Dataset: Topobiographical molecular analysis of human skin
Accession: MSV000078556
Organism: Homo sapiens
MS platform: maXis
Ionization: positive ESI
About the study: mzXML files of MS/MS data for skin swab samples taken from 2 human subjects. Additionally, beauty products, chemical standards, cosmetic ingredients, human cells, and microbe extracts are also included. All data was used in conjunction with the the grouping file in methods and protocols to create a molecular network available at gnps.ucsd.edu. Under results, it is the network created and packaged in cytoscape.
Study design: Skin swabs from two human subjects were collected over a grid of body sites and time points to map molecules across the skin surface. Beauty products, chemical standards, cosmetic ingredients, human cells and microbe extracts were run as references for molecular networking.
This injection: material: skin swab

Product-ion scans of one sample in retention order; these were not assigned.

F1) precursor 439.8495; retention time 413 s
peak_mz | rel_int
----- | -----
97.969 | 121
121.104 | 101
133.084 | 191
151.148 | 74
229.107 | 78
230.156 | 82
233.227 | 74
239.150 | 484
240.150 | 66
243.153 | 82
256.233 | 98
268.222 | 109
272.265 | 74
274.184 | 82
287.689 | 86
301.212 | 74
307.186 | 55
315.292 | 94
340.209 | 90
340.715 | 74
341.213 | 152
346.150 | 78
349.223 | 94
351.201 | 129
351.707 | 101
375.198 | 74
394.247 | 74
415.258 | 78
421.353 | 999
422.353 | 398
423.361 | 117
429.281 | 105
431.302 | 62
431.803 | 98
437.238 | 70
438.275 | 94

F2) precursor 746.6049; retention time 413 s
peak_mz | rel_int
----- | -----
131.072 | 187
133.087 | 703
175.103 | 148
177.113 | 546
183.208 | 281
221.137 | 265
227.110 | 164
227.245 | 164
251.157 | 148
265.165 | 148
271.264 | 258
283.262 | 148
289.689 | 250
296.195 | 203
297.106 | 172
309.192 | 258
309.285 | 265
315.288 | 367
324.373 | 148
359.304 | 148
386.159 | 172
397.241 | 172
448.254 | 164
448.291 | 195
459.286 | 164
465.378 | 164
474.133 | 156
504.265 | 164
547.331 | 382
548.341 | 289
641.461 | 273
709.382 | 211
729.533 | 999
730.537 | 687
743.441 | 234
743.964 | 203

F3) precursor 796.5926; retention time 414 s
peak_mz | rel_int
----- | -----
97.103 | 172
129.151 | 148
177.113 | 203
224.094 | 172
263.128 | 187
283.261 | 164
287.148 | 133
311.200 | 148
329.217 | 180
365.133 | 203
377.200 | 164
391.185 | 148
393.193 | 187
521.300 | 172
526.794 | 148
547.682 | 164
550.121 | 141
555.030 | 164
643.363 | 148
657.316 | 156
667.375 | 164
684.354 | 195
757.320 | 148
775.573 | 117
790.485 | 109
792.592 | 999
793.602 | 484
794.006 | 156
794.442 | 133
794.602 | 242
795.010 | 148

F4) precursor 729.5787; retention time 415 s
peak_mz | rel_int
----- | -----
117.092 | 210
131.084 | 140
133.086 | 304
134.087 | 146
137.134 | 152
175.092 | 234
177.113 | 929
178.113 | 204
183.215 | 210
221.141 | 152
233.148 | 146
255.230 | 999
265.164 | 432
266.165 | 140
269.193 | 146
271.262 | 572
272.268 | 204
283.175 | 134
309.191 | 415
310.278 | 193
315.289 | 251
353.212 | 333
355.263 | 140
359.315 | 140
387.197 | 134
415.252 | 187
503.310 | 187
547.339 | 210
548.337 | 292
597.453 | 245
691.425 | 140
713.499 | 193
714.513 | 152
715.358 | 134
716.965 | 134
726.429 | 140

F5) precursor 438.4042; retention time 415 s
peak_mz | rel_int
----- | -----
95.088 | 72
133.085 | 219
136.922 | 66
141.165 | 61
151.091 | 75
177.114 | 167
183.211 | 64
189.039 | 55
201.174 | 61
214.984 | 66
221.149 | 61
227.208 | 64
228.208 | 61
239.150 | 999
240.153 | 139
271.267 | 72
300.347 | 66
315.291 | 113
346.824 | 55
353.177 | 52
389.199 | 61
421.354 | 953
422.355 | 294
423.365 | 38
424.340 | 55

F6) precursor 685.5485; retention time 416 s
peak_mz | rel_int
----- | -----
117.089 | 241
131.071 | 184
133.086 | 597
175.097 | 235
177.112 | 878
178.112 | 138
184.216 | 132
195.126 | 138
216.137 | 121
220.142 | 161
221.139 | 362
222.137 | 258
227.239 | 144
232.127 | 126
251.032 | 121
255.231 | 999
256.237 | 373
265.163 | 316
271.263 | 683
272.262 | 241
309.189 | 178
309.279 | 339
315.290 | 465
316.297 | 235
353.222 | 304
356.262 | 132
359.310 | 166
387.302 | 166
466.378 | 126
503.306 | 264
574.057 | 138
663.376 | 132
669.473 | 293
670.473 | 178
682.380 | 132
683.429 | 218

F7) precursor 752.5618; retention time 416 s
peak_mz | rel_int
----- | -----
109.060 | 703
132.989 | 814
133.083 | 852
178.112 | 703
193.032 | 703
271.269 | 703
287.143 | 888
309.279 | 518
320.019 | 814
359.206 | 740
369.208 | 852
374.171 | 814
388.262 | 740
421.152 | 703
465.176 | 888
481.156 | 814
507.275 | 777
548.339 | 703
569.327 | 703
633.738 | 999
748.581 | 592
749.294 | 703
749.406 | 925
749.577 | 481
750.453 | 518
751.037 | 703

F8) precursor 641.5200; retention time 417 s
peak_mz | rel_int
----- | -----
133.086 | 571
146.109 | 82
155.097 | 79
175.094 | 184
177.111 | 225
221.139 | 152
227.238 | 168
234.136 | 70
237.167 | 76
255.232 | 999
256.236 | 82
265.164 | 209
267.168 | 82
271.262 | 238
272.266 | 95
283.177 | 130
299.252 | 73
309.191 | 216
309.283 | 98
310.186 | 76
315.288 | 260
316.291 | 86
359.317 | 89
371.227 | 111
386.720 | 70
415.255 | 146
452.258 | 73
459.282 | 292
460.273 | 111
503.288 | 73
553.437 | 101
557.426 | 73
572.591 | 76
579.419 | 76
597.452 | 130
625.455 | 387

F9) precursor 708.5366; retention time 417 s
peak_mz | rel_int
----- | -----
137.062 | 222
141.127 | 179
173.099 | 162
177.134 | 179
178.999 | 179
184.073 | 179
185.132 | 171
224.884 | 162
225.114 | 188
227.191 | 256
244.121 | 162
272.275 | 162
298.176 | 239
308.184 | 188
309.267 | 145
328.223 | 162
333.202 | 171
347.250 | 162
349.179 | 188
365.136 | 999
365.295 | 179
366.140 | 196
367.155 | 171
459.157 | 162
463.245 | 162
617.413 | 162
641.645 | 171
653.448 | 162
663.453 | 162
704.549 | 120
705.542 | 128
706.531 | 111

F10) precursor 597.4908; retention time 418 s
peak_mz | rel_int
----- | -----
99.044 | 58
117.092 | 60
132.071 | 60
133.086 | 245
134.087 | 135
175.224 | 60
177.114 | 403
178.113 | 115
179.130 | 60
183.214 | 78
201.129 | 60
208.142 | 75
221.141 | 199
227.236 | 63
255.232 | 999
256.235 | 245
257.183 | 75
264.966 | 60
265.166 | 107
271.264 | 377
272.263 | 104
281.095 | 75
305.160 | 72
309.196 | 121
309.281 | 127
310.281 | 66
315.287 | 193
371.230 | 144
377.319 | 141
415.255 | 181
503.279 | 72
537.406 | 78
553.431 | 101
581.424 | 285
582.424 | 147
583.432 | 89

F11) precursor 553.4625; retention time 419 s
peak_mz | rel_int
----- | -----
97.101 | 47
117.092 | 36
125.134 | 39
131.070 | 36
133.062 | 38
133.086 | 207
134.085 | 36
135.098 | 38
138.092 | 38
141.165 | 53
143.014 | 36
165.051 | 36
173.997 | 39
177.112 | 159
178.115 | 66
183.210 | 41
221.137 | 88
227.234 | 75
239.149 | 44
246.966 | 46
254.141 | 35
255.232 | 999
256.239 | 116
265.161 | 39
267.165 | 44
271.262 | 189
273.270 | 39
309.191 | 85
309.279 | 82
315.287 | 124
371.225 | 118
419.244 | 35
465.388 | 47
535.987 | 38
537.398 | 231
538.403 | 83

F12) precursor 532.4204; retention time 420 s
peak_mz | rel_int
----- | -----
103.073 | 632
133.974 | 766
192.113 | 699
223.149 | 733
237.170 | 599
263.234 | 632
268.916 | 699
277.211 | 632
292.144 | 866
293.110 | 699
357.302 | 833
365.139 | 866
425.299 | 733
492.309 | 799
496.917 | 632
529.265 | 733
529.441 | 999
530.345 | 632
530.648 | 632

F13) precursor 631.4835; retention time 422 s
peak_mz | rel_int
----- | -----
117.090 | 91
127.076 | 101
133.084 | 168
139.075 | 110
151.092 | 106
177.112 | 115
224.056 | 96
225.137 | 106
261.109 | 370
286.988 | 106
309.279 | 96
329.867 | 110
333.182 | 91
337.099 | 154
375.187 | 96
387.169 | 91
409.124 | 255
410.135 | 110
442.330 | 96
444.377 | 120
451.302 | 106
502.111 | 106
507.193 | 101
508.207 | 120
571.930 | 96
586.186 | 101
599.581 | 115
618.401 | 96
621.415 | 91
622.941 | 288
623.084 | 106
623.437 | 197
628.361 | 101
628.449 | 125
629.236 | 999
629.445 | 245

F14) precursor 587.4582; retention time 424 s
peak_mz | rel_int
----- | -----
102.066 | 381
117.092 | 289
133.087 | 539
155.099 | 407
168.105 | 315
177.110 | 250
221.137 | 302
227.233 | 250
262.190 | 329
311.253 | 223
333.185 | 250
337.099 | 250
359.319 | 250
509.405 | 223
539.039 | 289
548.389 | 263
566.025 | 263
578.906 | 999
579.412 | 237
579.918 | 210
581.386 | 355
581.886 | 447
584.472 | 197
584.882 | 407
585.248 | 250
585.289 | 171
585.490 | 250

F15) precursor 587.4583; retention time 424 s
peak_mz | rel_int
----- | -----
102.065 | 163
133.087 | 355
141.116 | 148
144.076 | 155
165.087 | 178
178.117 | 155
191.101 | 163
219.113 | 200
221.137 | 570
227.194 | 170
240.997 | 155
283.255 | 244
284.260 | 229
313.069 | 141
378.232 | 155
393.280 | 141
457.320 | 155
499.535 | 178
509.397 | 185
523.295 | 163
524.305 | 155
565.330 | 178
578.912 | 999
579.414 | 651
580.425 | 170
580.482 | 141
581.394 | 348
581.886 | 185
582.706 | 148
582.913 | 200

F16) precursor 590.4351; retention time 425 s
peak_mz | rel_int
----- | -----
121.104 | 94
124.080 | 81
134.087 | 115
144.078 | 85
221.133 | 174
243.265 | 98
265.163 | 85
285.277 | 132
305.756 | 89
329.301 | 98
331.172 | 85
377.222 | 98
378.215 | 85
394.207 | 81
394.310 | 106
419.236 | 89
421.236 | 89
433.336 | 81
439.320 | 115
462.060 | 106
480.776 | 89
481.269 | 81
510.405 | 85
547.971 | 94
549.293 | 98
572.372 | 102
578.912 | 166
579.414 | 208
579.907 | 85
581.883 | 166
587.140 | 89
587.422 | 999
587.925 | 986
588.065 | 85
588.369 | 115
588.430 | 391

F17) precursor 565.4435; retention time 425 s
peak_mz | rel_int
----- | -----
113.059 | 324
133.084 | 824
177.117 | 472
178.125 | 256
197.237 | 297
218.999 | 270
251.137 | 297
255.149 | 337
282.276 | 256
337.098 | 297
365.125 | 500
371.235 | 256
377.215 | 351
393.797 | 256
394.820 | 270
430.254 | 351
451.987 | 297
458.785 | 243
479.251 | 256
482.408 | 270
502.713 | 270
518.694 | 256
551.303 | 283
556.898 | 999
556.975 | 270
557.341 | 256
557.397 | 864
557.449 | 311
557.907 | 311
559.380 | 270
559.883 | 256
562.606 | 351
562.818 | 256
563.336 | 567

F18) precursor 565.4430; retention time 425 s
peak_mz | rel_int
----- | -----
102.068 | 152
117.090 | 110
124.085 | 120
133.086 | 419
141.175 | 136
166.095 | 157
177.114 | 246
261.136 | 136
305.760 | 110
350.283 | 131
377.216 | 141
450.272 | 115
513.369 | 115
523.837 | 209
534.902 | 120
535.293 | 136
535.362 | 110
556.408 | 136
556.901 | 999
557.396 | 644
557.899 | 528
559.381 | 152
559.874 | 178
560.375 | 157
562.667 | 115
563.271 | 152

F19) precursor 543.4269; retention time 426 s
peak_mz | rel_int
----- | -----
95.047 | 170
97.105 | 155
102.067 | 192
115.074 | 141
124.082 | 192
127.115 | 185
133.087 | 666
151.099 | 141
177.107 | 303
185.042 | 141
229.183 | 148
243.172 | 178
275.995 | 163
288.152 | 141
323.260 | 155
333.183 | 163
361.728 | 155
367.174 | 148
392.299 | 148
414.475 | 163
428.256 | 155
428.760 | 163
430.040 | 141
436.772 | 141
445.778 | 148
481.251 | 178
489.490 | 148
527.342 | 155
534.885 | 792
535.390 | 999
535.822 | 155
535.889 | 222
537.359 | 407
537.868 | 392
538.350 | 155

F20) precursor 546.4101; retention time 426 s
peak_mz | rel_int
----- | -----
117.090 | 114
124.082 | 72
131.068 | 78
133.085 | 144
155.102 | 78
177.114 | 167
221.133 | 78
243.159 | 82
254.141 | 82
255.203 | 75
276.159 | 153
285.278 | 108
289.160 | 72
319.761 | 82
320.247 | 82
337.052 | 78
375.214 | 85
386.258 | 82
428.771 | 95
436.771 | 88
505.302 | 75
509.004 | 85
534.886 | 480
535.388 | 356
536.386 | 121
537.171 | 72
537.362 | 176
537.871 | 183
538.476 | 75
543.397 | 885
543.669 | 75
543.899 | 999
544.397 | 304
544.908 | 78

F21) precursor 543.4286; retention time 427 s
peak_mz | rel_int
----- | -----
89.060 | 97
90.063 | 82
102.066 | 93
118.093 | 93
124.080 | 124
133.086 | 163
177.112 | 260
221.134 | 144
243.144 | 86
287.190 | 152
296.192 | 109
306.257 | 86
308.254 | 89
333.180 | 124
370.155 | 101
436.777 | 222
482.275 | 101
490.861 | 89
510.521 | 97
526.866 | 120
534.881 | 999
535.387 | 408
535.886 | 163
536.389 | 101
537.361 | 350
537.863 | 167
538.369 | 101
538.877 | 86
541.372 | 89
541.416 | 97

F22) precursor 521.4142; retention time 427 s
peak_mz | rel_int
----- | -----
117.090 | 74
124.078 | 83
131.068 | 74
133.085 | 251
159.104 | 77
177.114 | 77
189.105 | 92
221.141 | 107
254.145 | 67
276.160 | 67
308.742 | 70
329.300 | 67
337.176 | 70
362.726 | 95
371.782 | 70
372.289 | 80
381.257 | 86
394.290 | 67
406.741 | 80
406.776 | 67
408.245 | 67
425.250 | 74
461.837 | 67
471.319 | 67
472.862 | 77
507.283 | 74
512.870 | 999
513.372 | 408
513.873 | 211
514.875 | 80
515.346 | 389
515.858 | 153
516.368 | 113

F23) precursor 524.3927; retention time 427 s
peak_mz | rel_int
----- | -----
113.055 | 70
124.079 | 62
133.086 | 176
134.086 | 65
177.115 | 137
188.109 | 75
221.140 | 95
243.150 | 62
276.155 | 62
279.201 | 65
296.181 | 62
297.229 | 67
297.733 | 67
299.169 | 67
309.192 | 98
320.688 | 62
333.186 | 93
377.217 | 72
406.752 | 77
415.267 | 176
512.869 | 625
513.371 | 609
513.872 | 266
514.380 | 145
515.350 | 276
515.849 | 165
521.385 | 999
521.888 | 767
522.385 | 237
522.885 | 95

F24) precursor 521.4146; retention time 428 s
peak_mz | rel_int
----- | -----
102.067 | 78
111.075 | 46
124.080 | 38
133.086 | 83
177.109 | 43
190.129 | 41
210.117 | 75
221.138 | 76
232.129 | 40
254.137 | 40
308.963 | 51
320.193 | 45
326.105 | 38
327.161 | 41
329.302 | 70
333.186 | 57
334.211 | 43
337.267 | 41
377.210 | 54
399.280 | 51
406.254 | 57
406.747 | 43
417.244 | 62
435.219 | 38
469.862 | 48
481.260 | 45
504.857 | 51
512.874 | 999
513.372 | 573
513.875 | 240
514.371 | 87
515.347 | 278
515.850 | 169
516.356 | 76

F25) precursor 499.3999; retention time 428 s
peak_mz | rel_int
----- | -----
124.080 | 48
133.085 | 193
144.078 | 55
177.111 | 155
197.237 | 52
199.130 | 48
232.128 | 61
241.257 | 50
286.288 | 78
333.185 | 48
361.735 | 48
384.236 | 109
387.729 | 50
392.744 | 71
393.245 | 65
393.752 | 76
395.232 | 99
396.226 | 50
404.741 | 59
439.816 | 55
482.360 | 50
482.842 | 57
490.858 | 999
491.315 | 48
491.363 | 587
491.862 | 172
493.334 | 248
493.691 | 50
493.837 | 187
494.332 | 88
497.358 | 57

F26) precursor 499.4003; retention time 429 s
peak_mz | rel_int
----- | -----
97.101 | 38
102.065 | 82
133.087 | 116
134.087 | 64
177.112 | 67
221.138 | 57
232.125 | 64
254.143 | 38
276.153 | 53
285.277 | 74
295.693 | 34
304.707 | 35
325.208 | 39
349.771 | 53
377.210 | 35
384.228 | 82
384.732 | 38
392.748 | 127
393.254 | 60
398.252 | 37
453.292 | 34
463.253 | 44
482.348 | 48
482.408 | 35
482.844 | 57
483.366 | 42
490.857 | 999
491.360 | 603
491.865 | 199
492.994 | 37
493.336 | 234
493.838 | 182
494.338 | 67
497.364 | 37

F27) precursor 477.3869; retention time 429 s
peak_mz | rel_int
----- | -----
133.085 | 198
177.108 | 64
210.115 | 52
214.116 | 76
232.126 | 102
265.168 | 82
283.178 | 52
318.218 | 54
362.225 | 68
362.757 | 50
370.736 | 50
371.235 | 72
373.213 | 86
377.208 | 50
404.279 | 90
429.304 | 48
446.830 | 56
455.663 | 54
460.333 | 110
468.716 | 54
468.846 | 999
469.346 | 651
469.850 | 200
470.346 | 88
471.326 | 500
471.823 | 425
472.325 | 62
472.862 | 50

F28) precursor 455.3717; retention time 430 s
peak_mz | rel_int
----- | -----
102.071 | 35
127.148 | 32
133.085 | 102
134.087 | 42
177.111 | 75
183.178 | 35
221.142 | 61
265.160 | 55
276.153 | 43
284.233 | 32
296.192 | 34
318.194 | 51
327.769 | 47
340.208 | 110
340.713 | 87
348.720 | 141
349.213 | 34
349.726 | 40
351.201 | 177
351.702 | 61
421.233 | 35
438.813 | 50
446.831 | 999
447.333 | 411
447.835 | 176
449.069 | 32
449.310 | 459
449.808 | 211
450.311 | 97
453.304 | 40

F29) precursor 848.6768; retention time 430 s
peak_mz | rel_int
----- | -----
199.005 | 538
242.264 | 538
251.088 | 589
284.267 | 487
297.288 | 487
485.317 | 461
501.341 | 487
635.400 | 589
665.672 | 538
751.516 | 538
808.026 | 666
820.203 | 538
831.607 | 999

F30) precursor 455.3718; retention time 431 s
peak_mz | rel_int
----- | -----
133.087 | 87
177.109 | 159
221.142 | 66
254.140 | 38
259.166 | 38
265.162 | 49
329.309 | 43
333.192 | 61
340.207 | 112
348.721 | 84
349.769 | 38
351.200 | 112
351.703 | 64
393.801 | 40
395.179 | 44
396.278 | 72
405.277 | 38
421.251 | 61
426.308 | 41
438.316 | 108
438.820 | 99
446.831 | 999
447.333 | 717
447.475 | 84
447.833 | 130
449.310 | 663
449.810 | 316
450.318 | 110

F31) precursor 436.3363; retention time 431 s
peak_mz | rel_int
----- | -----
133.084 | 139
210.124 | 126
214.031 | 97
221.138 | 177
232.129 | 223
233.048 | 105
239.145 | 101
243.151 | 118
256.106 | 97
265.162 | 101
285.275 | 207
286.224 | 118
318.699 | 177
327.219 | 101
327.700 | 110
329.184 | 544
329.690 | 97
340.211 | 303
352.243 | 114
377.224 | 131
399.367 | 105
407.723 | 105
417.337 | 139
424.820 | 173
425.319 | 173
425.821 | 358
427.295 | 999
427.796 | 759
428.298 | 455
433.332 | 156
434.329 | 101

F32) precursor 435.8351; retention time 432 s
peak_mz | rel_int
----- | -----
102.066 | 123
124.080 | 138
166.087 | 170
196.015 | 109
210.114 | 177
232.133 | 145
277.155 | 98
278.729 | 94
296.181 | 90
308.143 | 101
309.148 | 90
318.197 | 235
318.699 | 156
326.715 | 156
329.187 | 311
330.243 | 90
353.187 | 94
354.151 | 185
372.162 | 116
377.216 | 98
422.867 | 98
424.818 | 644
425.318 | 492
425.816 | 145
426.807 | 90
427.297 | 999
427.797 | 680
428.795 | 98
433.334 | 101
433.840 | 112

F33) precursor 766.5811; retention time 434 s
peak_mz | rel_int
----- | -----
175.097 | 215
177.112 | 299
193.109 | 196
198.235 | 205
265.170 | 177
296.188 | 196
330.303 | 196
391.319 | 187
449.309 | 196
537.908 | 187
712.027 | 187
746.553 | 271
746.770 | 177
762.505 | 159
762.581 | 999
763.310 | 187
763.586 | 775
764.588 | 271
764.948 | 252

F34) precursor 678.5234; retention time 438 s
peak_mz | rel_int
----- | -----
126.101 | 165
143.085 | 174
169.071 | 182
177.113 | 287
189.171 | 200
285.183 | 200
337.105 | 356
365.130 | 999
366.133 | 130
367.146 | 148
437.331 | 113
592.630 | 174
675.535 | 339
675.846 | 165
676.530 | 156
676.989 | 174

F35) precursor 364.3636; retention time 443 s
peak_mz | rel_int
----- | -----
133.085 | 549
151.097 | 716
185.124 | 383
237.878 | 316
240.840 | 333
252.094 | 333
285.274 | 366
302.871 | 333
319.284 | 333
347.312 | 999
348.302 | 266
362.311 | 400

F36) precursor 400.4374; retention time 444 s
peak_mz | rel_int
----- | -----
111.119 | 83
137.134 | 72
140.149 | 69
155.013 | 83
160.113 | 72
195.095 | 83
247.231 | 69
257.110 | 76
283.262 | 76
294.917 | 76
303.262 | 79
338.380 | 123
342.185 | 69
364.394 | 184
365.215 | 69
365.380 | 65
376.158 | 72
382.405 | 999
383.228 | 76
383.406 | 372
397.312 | 69
398.427 | 69

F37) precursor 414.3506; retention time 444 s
peak_mz | rel_int
----- | -----
149.051 | 999
150.011 | 845
170.135 | 961
240.081 | 730
267.181 | 999
379.319 | 807

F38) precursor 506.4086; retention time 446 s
peak_mz | rel_int
----- | -----
111.079 | 120
120.082 | 120
124.078 | 115
133.085 | 134
199.146 | 110
210.111 | 92
211.242 | 175
239.140 | 97
310.019 | 129
312.749 | 110
318.219 | 106
332.661 | 101
334.767 | 97
334.873 | 92
341.976 | 134
373.076 | 92
377.807 | 120
378.799 | 134
381.285 | 101
383.742 | 92
384.237 | 92
392.748 | 226
395.227 | 92
418.919 | 92
440.809 | 92
449.794 | 97
485.826 | 170
491.846 | 97
497.867 | 999
498.369 | 631
498.869 | 276
499.373 | 170
500.346 | 447
500.846 | 281
501.347 | 166
503.319 | 143

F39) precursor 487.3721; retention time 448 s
peak_mz | rel_int
----- | -----
122.071 | 102
131.070 | 117
146.095 | 107
166.100 | 117
173.075 | 127
188.106 | 122
210.120 | 117
221.132 | 209
232.130 | 148
258.859 | 117
298.173 | 117
299.296 | 127
315.225 | 122
326.255 | 117
327.217 | 133
357.279 | 112
362.730 | 117
373.219 | 235
373.715 | 112
382.233 | 117
384.238 | 107
391.343 | 250
392.342 | 117
408.377 | 148
432.765 | 127
475.853 | 999
476.354 | 439
476.850 | 189
477.366 | 163
478.331 | 464
478.831 | 372
479.337 | 194
484.369 | 469
484.871 | 601
485.359 | 112

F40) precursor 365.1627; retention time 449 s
peak_mz | rel_int
----- | -----
187.158 | 832
195.137 | 999
237.160 | 874
283.188 | 832
